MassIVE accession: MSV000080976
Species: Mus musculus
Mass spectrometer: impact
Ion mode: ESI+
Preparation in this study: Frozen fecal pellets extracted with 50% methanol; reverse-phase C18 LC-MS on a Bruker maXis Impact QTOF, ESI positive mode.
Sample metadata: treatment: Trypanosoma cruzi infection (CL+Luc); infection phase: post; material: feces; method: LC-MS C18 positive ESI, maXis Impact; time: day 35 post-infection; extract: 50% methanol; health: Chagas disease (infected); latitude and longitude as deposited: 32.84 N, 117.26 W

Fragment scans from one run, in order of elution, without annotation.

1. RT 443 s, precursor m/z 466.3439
* 135.121=11
* 149.099=16
* 165.096=13
* 294.319=100
* 295.322=20
* 312.327=16
* 317.250=10
* 381.282=12
* 392.289=11
* 464.287=10

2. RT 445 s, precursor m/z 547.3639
* 86.100=70
* 104.110=58
* 184.076=97
* 544.365=55
* 545.347=100

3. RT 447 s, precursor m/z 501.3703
* 79.069=6
* 87.050=6
* 321.245=7
* 337.272=26
* 413.306=6
* 467.305=11
* 498.364=19
* 499.279=14
* 499.376=100

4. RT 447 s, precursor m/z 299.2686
* 71.090=30
* 79.059=21
* 81.074=65
* 83.089=15
* 95.089=54
* 107.088=31
* 109.105=45
* 123.120=48
* 133.104=19
* 141.131=100

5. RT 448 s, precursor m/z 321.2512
* 95.090=92
* 121.104=40
* 165.095=52
* 193.126=100

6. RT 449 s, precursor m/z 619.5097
* 131.074=2
* 321.242=100
* 322.245=23
* 323.249=3
* 540.005=5
* 584.385=3

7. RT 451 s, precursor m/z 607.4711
* 131.073=14
* 144.014=15
* 165.094=44
* 256.096=16
* 306.079=77
* 321.242=17
* 337.236=100
* 338.240=20
* 605.372=29
* 605.875=19

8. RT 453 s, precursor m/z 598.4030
* 99.085=35
* 108.090=80
* 117.094=43
* 157.125=50
* 175.135=93
* 337.253=40
* 462.266=100
* 562.369=50
* 569.380=56
* 595.294=47

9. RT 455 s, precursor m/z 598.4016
* 87.049=44
* 99.084=45
* 117.095=100
* 123.047=38
* 157.127=56
* 337.257=42
* 403.357=57
* 462.268=95
* 569.380=63
* 595.455=49

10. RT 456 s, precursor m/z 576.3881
* 108.089=14
* 117.095=26
* 133.065=34
* 135.121=20
* 175.135=17
* 214.085=22
* 226.086=24
* 276.066=100
* 547.365=18
* 549.329=17

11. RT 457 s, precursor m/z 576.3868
* 99.085=39
* 103.042=22
* 117.094=56
* 133.065=26
* 157.125=31
* 214.083=21
* 226.086=34
* 276.066=100
* 547.364=25
* 547.876=24

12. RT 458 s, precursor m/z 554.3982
* 87.048=51
* 99.086=47
* 117.096=67
* 157.125=49
* 175.138=99
* 517.299=57
* 525.342=100
* 525.850=58
* 526.351=37
* 551.302=37

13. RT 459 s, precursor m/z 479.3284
* 121.105=14
* 165.093=19
* 187.038=20
* 191.109=11
* 315.230=18
* 327.194=33
* 395.255=100
* 396.260=46
* 397.265=12
* 461.298=17

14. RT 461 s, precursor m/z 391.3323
* 97.103=4
* 123.048=100
* 124.050=8
* 137.064=10
* 149.062=30
* 151.077=6
* 163.079=24
* 177.095=5
* 373.313=7
* 389.254=5

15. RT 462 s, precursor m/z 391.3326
* 95.092=5
* 123.047=100
* 124.053=5
* 137.062=7
* 149.064=28
* 163.078=29
* 177.094=5
* 389.250=5

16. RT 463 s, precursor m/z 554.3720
* 197.086=55
* 525.352=100
* 525.849=99

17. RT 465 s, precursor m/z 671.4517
* 87.050=3
* 117.095=8
* 157.123=4
* 175.135=8
* 233.178=4
* 331.213=3
* 348.288=100
* 349.292=14
* 391.196=4
* 447.296=4

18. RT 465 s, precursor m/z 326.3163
* 69.075=15
* 81.074=18
* 83.090=21
* 93.073=19
* 95.089=37
* 97.105=19
* 121.105=27
* 135.121=28
* 308.297=100
* 309.282=63

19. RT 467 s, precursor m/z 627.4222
* 87.049=38
* 103.043=34
* 108.090=71
* 117.094=97
* 157.127=44
* 175.135=100
* 186.125=35
* 233.176=35
* 598.403=38
* 624.036=44

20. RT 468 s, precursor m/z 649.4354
* 87.049=23
* 99.085=21
* 115.080=23
* 117.093=30
* 157.127=18
* 175.137=29
* 471.382=100
* 472.387=36
* 620.407=24
* 647.423=64

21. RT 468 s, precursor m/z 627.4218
* 87.049=73
* 108.090=63
* 117.095=100
* 157.126=69
* 175.136=93
* 361.185=50
* 389.258=48
* 477.270=58
* 598.398=75
* 598.913=49

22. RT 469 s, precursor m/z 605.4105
* 87.049=4
* 103.043=4
* 108.090=6
* 117.094=6
* 157.124=4
* 165.094=100
* 166.097=9
* 175.137=5
* 431.393=10
* 576.389=4

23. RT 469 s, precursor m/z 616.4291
* 103.042=54
* 117.092=32
* 303.147=29
* 361.184=55
* 419.225=95
* 477.268=59
* 535.315=67
* 591.332=30
* 593.356=100
* 613.383=62

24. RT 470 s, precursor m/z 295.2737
* 81.074=63
* 83.090=41
* 93.074=36
* 95.090=100
* 107.088=37
* 109.105=75
* 119.089=48
* 121.104=36
* 133.104=69
* 147.120=45

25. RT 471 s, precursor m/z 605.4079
* 87.047=14
* 103.043=9
* 117.094=27
* 165.095=100
* 184.076=9
* 431.392=17
* 491.280=10
* 576.384=26
* 576.892=12
* 603.386=33

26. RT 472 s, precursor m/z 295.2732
* 81.074=62
* 83.090=47
* 91.059=40
* 93.074=35
* 95.090=100
* 107.089=38
* 109.105=56
* 119.089=46
* 133.105=49
* 245.230=40

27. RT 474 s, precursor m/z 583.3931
* 117.096=22
* 121.103=23
* 131.076=23
* 173.135=23
* 389.222=27
* 395.351=44
* 396.356=25
* 447.260=40
* 554.373=100
* 554.878=53

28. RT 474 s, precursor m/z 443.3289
* 95.090=7
* 109.105=6
* 135.120=6
* 149.100=7
* 151.079=100
* 152.083=7
* 159.122=6
* 177.094=8
* 191.110=36
* 205.126=29

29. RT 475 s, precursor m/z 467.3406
* 123.048=18
* 132.086=7
* 146.063=16
* 159.095=34
* 171.083=10
* 188.075=100
* 189.077=13
* 205.100=11
* 294.321=7
* 300.072=5

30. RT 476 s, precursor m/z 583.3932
* 131.075=76
* 157.104=36
* 313.201=43
* 331.178=38
* 389.217=35
* 395.358=98
* 396.360=66
* 554.370=100
* 554.876=93
* 555.364=45

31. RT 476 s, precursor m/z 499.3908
* 319.252=32
* 347.260=38
* 497.339=100

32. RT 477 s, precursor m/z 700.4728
* 87.049=62
* 99.084=53
* 108.090=74
* 115.078=35
* 117.095=100
* 175.135=86
* 186.128=50
* 671.448=50
* 671.951=35
* 681.396=39

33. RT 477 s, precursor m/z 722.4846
* 87.048=31
* 103.043=28
* 108.092=26
* 117.094=100
* 133.090=44
* 175.137=72
* 233.176=63
* 319.136=29
* 389.251=27
* 667.377=31

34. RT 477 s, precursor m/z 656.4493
* 87.047=46
* 103.041=33
* 108.089=54
* 117.095=99
* 157.124=74
* 175.135=100
* 231.171=31
* 233.171=35
* 621.423=31
* 627.420=31

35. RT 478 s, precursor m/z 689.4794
* 108.091=56
* 117.094=100
* 175.139=70
* 233.174=70
* 449.239=50
* 507.272=59
* 565.320=57
* 623.364=89
* 681.403=84
* 686.424=67

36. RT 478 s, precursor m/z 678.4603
* 87.048=42
* 108.091=45
* 115.082=34
* 117.095=100
* 157.105=34
* 157.123=34
* 175.135=59
* 233.180=34
* 313.199=30
* 649.437=53

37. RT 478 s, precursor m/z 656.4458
* 87.047=47
* 99.085=54
* 108.090=49
* 115.079=64
* 117.093=67
* 157.126=50
* 175.137=100
* 233.178=50
* 627.419=62
* 627.924=46

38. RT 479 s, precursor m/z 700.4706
* 99.083=36
* 115.078=42
* 117.095=99
* 131.073=48
* 133.088=38
* 157.122=44
* 175.135=100
* 623.363=39
* 671.453=39
* 681.407=45

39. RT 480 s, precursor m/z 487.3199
* 95.089=8
* 151.079=8
* 169.091=7
* 181.087=5
* 195.106=5
* 197.084=100
* 198.089=12
* 219.102=5
* 231.102=10
* 235.100=8

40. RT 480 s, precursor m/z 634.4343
* 87.048=84
* 99.084=32
* 103.042=34
* 108.089=80
* 117.095=100
* 137.110=40
* 157.126=51
* 175.136=69
* 605.910=33
* 607.368=29

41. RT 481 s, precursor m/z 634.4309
* 87.048=47
* 108.089=54
* 117.095=100
* 157.126=46
* 175.139=40
* 233.178=32
* 375.200=32
* 433.241=31
* 605.413=92
* 605.913=43

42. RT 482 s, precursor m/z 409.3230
* 95.089=6
* 113.003=7
* 121.103=7
* 149.099=8
* 151.078=100
* 152.082=14
* 161.138=7
* 191.111=26
* 203.183=7
* 205.124=12

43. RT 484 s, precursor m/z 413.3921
* 149.099=100
* 150.102=7
* 151.079=50
* 152.083=6
* 175.114=11
* 177.093=7
* 189.093=7
* 189.130=38
* 191.111=21
* 205.125=15

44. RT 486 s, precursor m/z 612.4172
* 117.095=75
* 175.137=53
* 184.076=47
* 279.235=71
* 389.215=47
* 583.390=85
* 583.892=98
* 584.399=68
* 609.342=100
* 610.346=61

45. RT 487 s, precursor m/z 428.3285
* 93.075=3
* 103.059=5
* 120.084=100
* 121.088=12
* 131.051=5
* 149.064=6
* 151.078=5
* 165.095=15
* 166.089=45
* 167.090=4

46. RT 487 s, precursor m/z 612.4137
* 117.094=60
* 140.071=45
* 184.077=57
* 279.227=35
* 335.167=30
* 583.395=73
* 609.338=100
* 609.427=42
* 610.341=67
* 610.434=36

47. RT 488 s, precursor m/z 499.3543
* 441.220=16
* 481.331=24
* 482.334=17
* 483.350=22
* 496.305=9
* 497.278=79
* 497.360=100

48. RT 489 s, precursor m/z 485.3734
* 321.277=43
* 322.281=8
* 454.358=3
* 470.365=2
* 482.259=19
* 482.371=12
* 483.271=7
* 483.383=100

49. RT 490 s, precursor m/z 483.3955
* 321.279=20
* 322.280=3
* 395.293=4
* 399.325=5
* 400.326=4
* 451.357=5
* 480.326=4
* 480.357=4
* 481.257=59
* 481.367=100

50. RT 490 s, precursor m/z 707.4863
* 99.084=38
* 108.089=68
* 115.078=60
* 117.094=100
* 157.109=60
* 175.134=85
* 389.260=41
* 405.208=41
* 579.341=38
* 637.379=37

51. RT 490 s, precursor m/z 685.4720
* 87.049=68
* 108.090=76
* 117.094=100
* 137.109=60
* 157.125=47
* 175.136=84
* 233.178=33
* 419.225=41
* 656.443=36
* 656.944=29

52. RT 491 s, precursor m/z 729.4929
* 87.049=30
* 108.088=35
* 115.079=19
* 117.094=100
* 133.089=27
* 175.135=71
* 186.126=23
* 233.175=39
* 447.300=21
* 653.399=20

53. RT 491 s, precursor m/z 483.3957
* 187.037=6
* 194.130=6
* 321.280=52
* 322.278=10
* 399.330=8
* 453.375=10
* 465.370=5
* 480.313=8
* 481.256=30
* 481.367=100

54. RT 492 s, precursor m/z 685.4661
* 99.086=40
* 103.044=55
* 117.095=100
* 131.073=38
* 157.127=51
* 175.134=86
* 313.199=42
* 593.347=41
* 656.439=42
* 656.945=36

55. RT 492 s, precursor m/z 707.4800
* 89.064=28
* 99.085=28
* 108.091=41
* 117.095=100
* 131.073=60
* 175.136=42
* 184.076=39
* 186.126=37
* 667.420=30
* 704.455=48

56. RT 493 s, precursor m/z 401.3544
* 95.089=9
* 97.069=70
* 109.069=100
* 109.105=10
* 121.105=9
* 123.084=18
* 135.121=10
* 177.131=10
* 299.240=16
* 383.333=28

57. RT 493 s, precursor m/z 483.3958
* 162.028=3
* 187.037=3
* 194.130=3
* 321.282=11
* 322.281=6
* 409.306=5
* 451.367=3
* 453.375=7
* 481.261=7
* 481.366=100

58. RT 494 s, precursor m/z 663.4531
* 87.050=45
* 99.085=52
* 108.091=41
* 117.094=99
* 157.125=52
* 175.135=66
* 233.175=48
* 634.440=37
* 634.933=38
* 661.464=100

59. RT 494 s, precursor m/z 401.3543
* 95.090=9
* 97.069=64
* 109.069=100
* 121.104=8
* 123.084=17
* 135.121=9
* 149.135=9
* 177.131=9
* 299.239=13
* 383.332=22

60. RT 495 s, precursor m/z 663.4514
* 108.091=45
* 117.094=100
* 175.135=69
* 331.208=43
* 433.245=68
* 447.299=44
* 491.288=52
* 634.428=48
* 634.930=45
* 661.460=92

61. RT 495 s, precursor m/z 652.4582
* 103.043=48
* 117.095=58
* 219.124=31
* 375.202=62
* 433.243=81
* 491.285=48
* 549.327=100
* 607.367=52
* 649.432=32
* 650.420=55

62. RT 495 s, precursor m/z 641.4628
* 87.048=100
* 99.084=51
* 117.095=69
* 157.126=43
* 175.136=78
* 233.175=30
* 505.326=40
* 542.255=48
* 612.418=54
* 612.927=31

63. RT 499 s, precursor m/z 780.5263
* 87.050=67
* 99.084=32
* 117.094=100
* 157.128=31
* 175.138=78
* 186.129=54
* 233.178=55
* 505.335=34
* 609.348=34
* 667.391=30

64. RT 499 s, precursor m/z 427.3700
* 135.121=5
* 149.099=10
* 163.114=8
* 165.094=100
* 166.098=11
* 177.094=11
* 191.109=8
* 203.109=11
* 205.125=13
* 219.142=4

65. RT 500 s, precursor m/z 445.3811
* 135.118=7
* 149.099=6
* 163.114=8
* 165.094=100
* 166.099=8
* 177.094=16
* 191.110=11
* 203.108=11
* 205.124=21
* 231.142=8

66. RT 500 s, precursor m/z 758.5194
* 99.082=36
* 108.089=86
* 115.078=62
* 117.095=96
* 133.090=37
* 157.127=57
* 175.135=100
* 233.179=41
* 485.359=37
* 623.365=43

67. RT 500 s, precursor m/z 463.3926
* 149.099=10
* 163.116=8
* 165.094=100
* 166.098=12
* 177.094=14
* 191.110=12
* 203.109=11
* 205.124=20
* 427.358=23
* 428.362=8

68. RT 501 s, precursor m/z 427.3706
* 135.084=6
* 137.098=6
* 149.100=9
* 163.114=7
* 165.094=100
* 166.097=12
* 177.095=11
* 191.109=12
* 203.111=7
* 205.123=16

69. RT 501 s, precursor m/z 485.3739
* 482.365=29
* 483.338=36
* 483.387=100

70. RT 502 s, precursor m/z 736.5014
* 87.050=42
* 103.042=40
* 108.091=67
* 115.079=43
* 117.094=100
* 157.126=38
* 175.136=88
* 186.125=32
* 233.176=72
* 695.416=29

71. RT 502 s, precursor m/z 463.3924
* 149.099=8
* 163.116=8
* 165.094=100
* 166.099=11
* 177.094=16
* 205.123=15
* 219.145=7
* 231.136=6
* 427.358=17
* 428.364=7

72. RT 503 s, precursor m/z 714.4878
* 87.048=39
* 99.083=52
* 103.043=52
* 108.090=92
* 115.079=37
* 117.095=100
* 157.124=56
* 175.136=74
* 233.176=40
* 651.392=39

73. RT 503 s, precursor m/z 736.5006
* 87.047=33
* 99.083=25
* 103.044=24
* 115.078=28
* 117.095=100
* 157.106=34
* 157.124=29
* 175.134=41
* 233.176=25
* 695.416=24

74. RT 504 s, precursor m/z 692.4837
* 87.048=47
* 99.084=26
* 103.042=42
* 108.089=56
* 117.095=100
* 137.109=31
* 157.125=62
* 175.137=93
* 447.285=27
* 665.403=27

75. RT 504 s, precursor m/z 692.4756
* 87.048=57
* 99.086=38
* 108.089=34
* 117.094=100
* 157.125=25
* 175.136=82
* 389.254=28
* 433.240=27
* 607.364=26
* 663.450=38

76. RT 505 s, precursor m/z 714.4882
* 108.091=36
* 115.080=37
* 117.094=100
* 157.122=38
* 175.137=68
* 186.127=30
* 233.175=32
* 313.203=32
* 389.255=55
* 447.292=36

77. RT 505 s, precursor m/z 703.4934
* 99.085=97
* 103.042=76
* 108.090=81
* 117.095=93
* 175.134=97
* 477.267=100
* 535.309=77
* 651.392=65
* 699.940=76
* 700.450=96

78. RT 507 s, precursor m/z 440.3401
* 149.137=15
* 158.038=100
* 160.052=17
* 165.096=20
* 305.284=51

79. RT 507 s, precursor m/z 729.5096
* 99.083=20
* 108.090=19
* 115.077=14
* 117.094=35
* 131.073=16
* 157.126=32
* 175.137=18
* 306.282=100
* 307.287=19
* 447.298=19

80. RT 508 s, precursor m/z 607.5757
* 109.105=11
* 135.121=12
* 149.136=15
* 189.167=13
* 203.181=13
* 205.199=11
* 217.198=11
* 257.229=15
* 369.352=100
* 370.357=33

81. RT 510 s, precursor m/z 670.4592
* 87.048=33
* 117.094=75
* 157.127=38
* 175.136=52
* 233.177=39
* 447.260=35
* 563.348=36
* 641.435=100
* 641.936=36
* 667.481=32

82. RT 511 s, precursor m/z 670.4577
* 87.047=38
* 117.095=100
* 157.106=36
* 157.126=37
* 175.136=58
* 389.212=42
* 447.284=44
* 641.439=73
* 641.937=75
* 642.439=45

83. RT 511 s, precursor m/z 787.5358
* 87.048=28
* 99.086=40
* 108.090=31
* 117.093=100
* 157.107=38
* 175.135=64
* 186.128=33
* 233.177=31
* 681.402=26
* 739.443=24

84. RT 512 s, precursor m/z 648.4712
* 87.047=33
* 89.065=41
* 108.089=52
* 115.078=42
* 117.094=100
* 157.124=33
* 175.137=43
* 612.909=34
* 645.420=33
* 645.470=36

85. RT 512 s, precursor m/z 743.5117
* 87.049=43
* 99.085=26
* 103.042=33
* 108.088=47
* 115.080=32
* 117.095=100
* 137.109=24
* 157.127=36
* 175.138=62
* 233.175=47

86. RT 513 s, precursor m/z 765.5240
* 99.085=39
* 103.042=39
* 108.089=64
* 117.095=100
* 157.127=51
* 175.133=57
* 233.176=57
* 447.294=60
* 579.336=35
* 637.374=39

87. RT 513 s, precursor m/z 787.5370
* 87.048=33
* 117.095=100
* 137.111=25
* 175.136=62
* 186.126=25
* 233.177=54
* 331.210=28
* 389.253=27
* 447.294=49
* 711.450=28

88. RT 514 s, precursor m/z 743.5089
* 99.083=39
* 103.043=48
* 108.090=60
* 115.079=55
* 117.094=100
* 157.125=37
* 175.135=60
* 186.127=38
* 233.174=34
* 447.299=39

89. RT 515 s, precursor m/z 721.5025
* 87.048=44
* 99.085=37
* 108.091=71
* 115.078=36
* 117.094=100
* 137.110=41
* 157.126=54
* 175.134=90
* 233.177=47
* 389.251=41

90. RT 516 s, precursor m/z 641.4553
* 99.085=47
* 117.094=100
* 133.091=42
* 157.108=49
* 175.137=85
* 389.255=78
* 447.292=82
* 505.335=55
* 563.371=44
* 621.412=52

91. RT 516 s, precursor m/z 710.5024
* 103.044=93
* 117.094=100
* 161.084=54
* 175.137=73
* 375.200=71
* 433.242=69
* 491.286=64
* 549.326=74
* 607.370=76
* 665.407=85

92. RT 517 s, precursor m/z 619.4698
* 87.048=48
* 99.084=46
* 108.090=55
* 115.079=23
* 117.094=91
* 157.126=30
* 175.136=58
* 233.179=24
* 477.990=40
* 540.005=100

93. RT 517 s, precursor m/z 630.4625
* 117.094=63
* 175.135=50
* 313.202=29
* 331.211=44
* 389.252=88
* 447.296=100
* 505.337=66
* 563.376=51
* 621.418=38
* 622.420=23

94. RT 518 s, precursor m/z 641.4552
* 99.084=29
* 117.094=89
* 175.139=36
* 331.209=32
* 389.254=56
* 447.297=100
* 505.334=53
* 563.378=28
* 638.386=34
* 639.450=23

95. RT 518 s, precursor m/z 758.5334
* 99.087=46
* 108.089=44
* 117.094=100
* 133.089=42
* 175.135=86
* 186.129=53
* 233.179=62
* 565.359=51
* 681.441=50
* 739.479=45

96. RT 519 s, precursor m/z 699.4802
* 115.079=61
* 117.095=77
* 157.109=65
* 175.137=82
* 306.284=76
* 621.383=55
* 670.456=86
* 697.090=65
* 697.428=100
* 697.750=91

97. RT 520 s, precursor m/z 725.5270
* 117.095=20
* 175.135=16
* 389.251=14
* 405.247=18
* 447.292=13
* 637.414=17
* 721.976=100
* 722.478=94
* 722.979=25
* 723.465=12

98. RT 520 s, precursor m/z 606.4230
* 87.049=54
* 117.094=100
* 133.089=51
* 175.135=82
* 389.255=100
* 447.298=99
* 597.341=65
* 603.404=79
* 604.362=57
* 604.410=61

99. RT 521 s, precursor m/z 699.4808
* 117.095=100
* 175.137=62
* 186.128=37
* 389.251=50
* 447.290=51
* 535.349=43
* 670.456=73
* 670.959=61
* 697.074=41
* 697.417=37

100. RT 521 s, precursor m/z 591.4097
* 117.094=59
* 133.090=48
* 175.136=73
* 233.174=48
* 279.236=44
* 313.202=42
* 389.251=100
* 447.297=48
* 495.280=60
* 589.397=51
